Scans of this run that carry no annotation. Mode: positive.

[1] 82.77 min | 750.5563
m/z:
361.355 364.285 365.451 387.262 390.343 609.588 652.640 665.550 689.687 692.568 707.630 731.615 732.550 733.540
Height:
38 54 31 27 100 89 64 28 22 23 44 45 76 53

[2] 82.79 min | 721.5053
m/z:
433.366 461.403 580.696 617.355 623.765 632.987 636.253 647.565 661.593 662.515 677.753 693.528 702.664 703.666
Height:
31 24 33 33 57 25 45 23 100 23 32 25 90 94

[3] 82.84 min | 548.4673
m/z:
264.206 305.137 306.135 341.308 436.330 463.125 475.321 488.509 489.419 490.259 503.418 530.529 531.413 539.946
Height:
32 11 10 9 9 21 31 23 9 15 11 100 56 31

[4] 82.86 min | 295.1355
m/z:
149.123 178.994 181.111 207.125 209.075 225.186 235.174 237.094 239.201 249.083 253.122 259.294 277.170 278.200
Height:
6 7 6 9 5 6 17 7 9 7 11 20 100 22

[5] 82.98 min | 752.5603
m/z:
361.402 364.346 389.414 392.311 611.665 654.710 667.401 692.600 693.732 694.675 708.964 709.746 734.666 735.489
Height:
17 28 13 100 7 5 8 12 7 6 6 14 39 8

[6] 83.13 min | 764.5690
m/z:
623.556 704.540 747.656
Height:
100 4 4

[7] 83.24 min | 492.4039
m/z:
113.125 164.008 182.085 188.147 224.845 224.978 270.242 314.177 329.242 332.986 357.086
Height:
7 7 6 6 6 8 100 6 14 6 5

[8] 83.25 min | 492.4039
m/z:
270.318 407.286 410.088 429.333 432.288 434.310 447.330 448.074 474.379 475.470
Height:
10 9 4 5 9 6 100 4 21 10

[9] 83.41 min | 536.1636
m/z:
149.045 167.055 221.084 223.063 239.093 281.050 299.061 341.017 344.976 359.028 415.035 476.869 503.103
Height:
45 14 10 9 7 59 100 7 13 15 52 7 8

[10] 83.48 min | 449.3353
m/z:
141.114 142.099 289.117 290.255 291.195 308.204 347.229 361.321 375.276 389.299 391.177 431.319 432.308 433.150
Height:
15 21 20 59 27 20 22 16 15 48 36 100 14 16

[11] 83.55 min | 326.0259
m/z:
223.978 224.978 266.005 266.989
Height:
6 32 43 100

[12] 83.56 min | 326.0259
m/z:
135.114 176.828 189.967 213.263 234.184 265.969 266.934 268.237 280.093 282.185 284.165 307.308 308.217 309.154
Height:
10 12 20 11 9 100 61 15 9 12 14 29 26 17

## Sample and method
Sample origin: Mus musculus
Instrument: LTQ Orbitrap Velos
Study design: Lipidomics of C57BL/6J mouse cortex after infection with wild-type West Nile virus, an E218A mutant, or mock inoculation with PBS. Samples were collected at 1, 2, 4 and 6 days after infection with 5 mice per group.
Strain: C57BL/6J
Time: 1 days
Treatment: mock (PBS)
Extract: MPLEx chloroform/methanol, lipid phase
Material: brain cortex
Method: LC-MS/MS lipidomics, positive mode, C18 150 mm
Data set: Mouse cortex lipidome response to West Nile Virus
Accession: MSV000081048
